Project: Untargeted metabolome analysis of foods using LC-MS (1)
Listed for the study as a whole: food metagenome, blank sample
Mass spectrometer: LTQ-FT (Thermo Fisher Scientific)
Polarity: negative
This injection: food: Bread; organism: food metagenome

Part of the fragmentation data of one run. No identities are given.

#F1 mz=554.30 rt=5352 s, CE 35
504.41:100 505.66:13 506.53:16 537.55:1

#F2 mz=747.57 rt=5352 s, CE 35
256.40:4 282.13:2 284.37:7 327.37:6 504.31:2 675.54:2 687.59:100 703.42:5 711.38:2 729.84:2

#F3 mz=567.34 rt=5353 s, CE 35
505.25:17 506.32:20 507.44:100

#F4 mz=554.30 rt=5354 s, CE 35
285.86:1 504.45:100 505.44:3 506.29:14 539.25:2

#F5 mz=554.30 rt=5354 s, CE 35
187.20:1 451.58:5 493.89:2 504.41:28 505.27:100 529.65:5

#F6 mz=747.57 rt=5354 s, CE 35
505.47:3 591.32:2 687.58:100 688.24:3 729.13:5

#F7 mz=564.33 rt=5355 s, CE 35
504.36:100 505.30:6

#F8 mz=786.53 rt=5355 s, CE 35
279.36:2 281.34:2 283.37:7 415.36:4 417.31:3 419.32:16 435.45:1 437.29:3 699.49:100

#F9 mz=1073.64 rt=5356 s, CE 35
414.32:25 766.54:20 878.86:100 1023.58:86

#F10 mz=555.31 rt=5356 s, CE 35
225.49:2 297.24:10 371.24:3 457.02:4 470.64:4 504.42:95 505.44:100 537.41:3

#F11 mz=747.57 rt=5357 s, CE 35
687.58:100 688.20:1

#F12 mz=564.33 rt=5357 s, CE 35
504.37:100 505.33:8

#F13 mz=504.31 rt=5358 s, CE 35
224.06:3 242.11:2 279.25:100

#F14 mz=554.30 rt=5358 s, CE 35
498.50:1 504.40:100 535.58:2 536.39:1

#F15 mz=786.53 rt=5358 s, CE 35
279.32:1 281.33:2 283.34:6 415.39:3 417.27:6 419.28:15 437.34:4 699.44:100

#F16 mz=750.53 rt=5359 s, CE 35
255.40:2 524.47:1 689.79:9 690.56:100

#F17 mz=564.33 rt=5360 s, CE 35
504.36:100 505.41:6

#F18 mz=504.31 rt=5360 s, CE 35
224.03:2 242.14:2 279.28:100

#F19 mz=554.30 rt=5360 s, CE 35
493.41:1 504.42:100

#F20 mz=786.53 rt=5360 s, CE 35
279.27:3 281.33:2 283.41:8 415.38:4 417.31:6 419.32:17 437.36:3 698.90:6 699.52:100

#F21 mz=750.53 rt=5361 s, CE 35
227.35:2 255.26:3 390.89:2 639.56:3 663.52:2 688.74:2 689.82:19 690.55:100

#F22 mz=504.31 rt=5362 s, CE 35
224.12:3 242.16:2 279.24:100

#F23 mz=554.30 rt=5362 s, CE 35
504.39:100

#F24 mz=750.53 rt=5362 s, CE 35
255.37:4 508.32:1 645.64:2 689.91:28 690.59:100

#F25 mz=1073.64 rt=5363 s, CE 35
1015.11:100 1046.62:43

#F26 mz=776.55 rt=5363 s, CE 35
257.20:1 279.34:1 504.34:5 688.45:2 689.67:2 716.45:100

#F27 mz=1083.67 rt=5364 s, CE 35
329.44:65 504.51:41 805.25:63 845.31:33 971.89:100

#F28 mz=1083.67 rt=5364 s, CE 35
504.36:67 505.36:4 564.20:100 881.07:3 1022.95:14 1023.76:3

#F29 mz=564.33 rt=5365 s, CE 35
504.39:11 505.52:36 506.36:100

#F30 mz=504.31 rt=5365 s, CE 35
224.09:3 242.13:3 279.29:100 280.28:40

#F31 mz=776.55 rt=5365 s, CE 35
253.42:1 256.50:1 279.24:2 504.32:4 688.39:2 689.39:2 716.41:100

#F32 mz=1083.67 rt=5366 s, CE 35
564.14:70 752.42:85 1053.34:100

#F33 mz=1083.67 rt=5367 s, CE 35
415.26:1 423.47:2 504.31:83 504.98:1 564.18:100 564.89:4 565.56:1 830.73:2 1022.97:20 1023.80:11

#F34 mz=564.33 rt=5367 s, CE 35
504.35:11 505.61:30 506.35:100

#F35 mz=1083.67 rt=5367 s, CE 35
491.36:100 955.84:89 1023.14:40 1049.16:83

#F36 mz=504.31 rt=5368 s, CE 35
224.14:3 242.14:2 279.30:100 280.25:21

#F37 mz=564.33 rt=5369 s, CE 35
504.34:100

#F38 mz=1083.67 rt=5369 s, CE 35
501.47:98 504.88:100 529.64:62 666.76:90 822.08:25

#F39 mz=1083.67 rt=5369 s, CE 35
329.55:15 504.29:50 505.33:28 563.96:100

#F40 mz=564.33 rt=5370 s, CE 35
504.38:11 505.51:24 506.38:100

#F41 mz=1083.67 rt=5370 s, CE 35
503.96:100 625.92:87

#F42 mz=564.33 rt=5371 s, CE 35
504.31:100

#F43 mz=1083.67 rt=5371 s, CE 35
747.15:100 1056.77:39 1067.73:91

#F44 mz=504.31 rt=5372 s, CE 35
224.18:3 242.19:2 279.24:100 280.24:23

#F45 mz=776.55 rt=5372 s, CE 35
281.45:1 504.47:4 688.56:1 716.53:100

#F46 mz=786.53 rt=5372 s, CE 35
279.31:4 281.37:2 283.26:6 284.44:1 415.33:4 416.48:2 417.31:6 418.54:2 419.32:15 420.36:4 437.40:4 456.22:2 699.45:100 700.40:57

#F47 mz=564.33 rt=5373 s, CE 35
504.34:100

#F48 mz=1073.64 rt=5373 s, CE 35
341.28:50 504.34:100 554.20:69 803.77:41 911.52:49 959.17:89 1055.78:39

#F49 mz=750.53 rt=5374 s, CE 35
498.05:2 564.35:1 690.48:16 691.48:100 736.60:1

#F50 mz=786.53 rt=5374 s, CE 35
279.30:3 280.36:1 281.42:2 282.61:2 283.31:6 284.42:3 415.35:3 416.20:2 417.30:4 418.50:3 419.34:17 420.34:7 435.09:1 437.35:4 438.37:2 454.36:1 456.23:4 457.33:4 699.47:100 700.45:81 751.28:1

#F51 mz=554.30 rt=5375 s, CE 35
242.82:1 456.28:1 504.33:100 505.36:10 506.36:11

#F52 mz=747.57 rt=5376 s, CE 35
495.29:2 519.42:1 687.56:100 688.19:1 731.67:1

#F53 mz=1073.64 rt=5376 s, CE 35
391.33:100 762.74:51 808.39:55 908.42:66 1021.14:46

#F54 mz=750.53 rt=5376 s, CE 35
255.33:2 690.64:12 691.44:100

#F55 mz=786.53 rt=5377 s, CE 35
279.27:3 281.29:2 283.42:9 284.40:3 415.36:4 416.19:2 417.39:5 418.38:2 419.33:17 420.39:6 435.33:1 437.31:5 438.38:1 456.18:4 457.26:3 699.48:100 700.43:78

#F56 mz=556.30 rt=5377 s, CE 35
280.39:1 361.25:1 504.36:100 505.31:7 506.43:19 537.77:1

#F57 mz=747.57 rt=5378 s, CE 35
687.61:100

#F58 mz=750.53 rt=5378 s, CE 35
255.14:2 689.82:1 690.63:26 691.54:100

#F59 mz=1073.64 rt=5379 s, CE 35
315.28:46 638.42:100 742.63:67 790.49:48 1013.60:93 1029.56:90

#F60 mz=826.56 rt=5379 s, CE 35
303.23:1 766.54:100
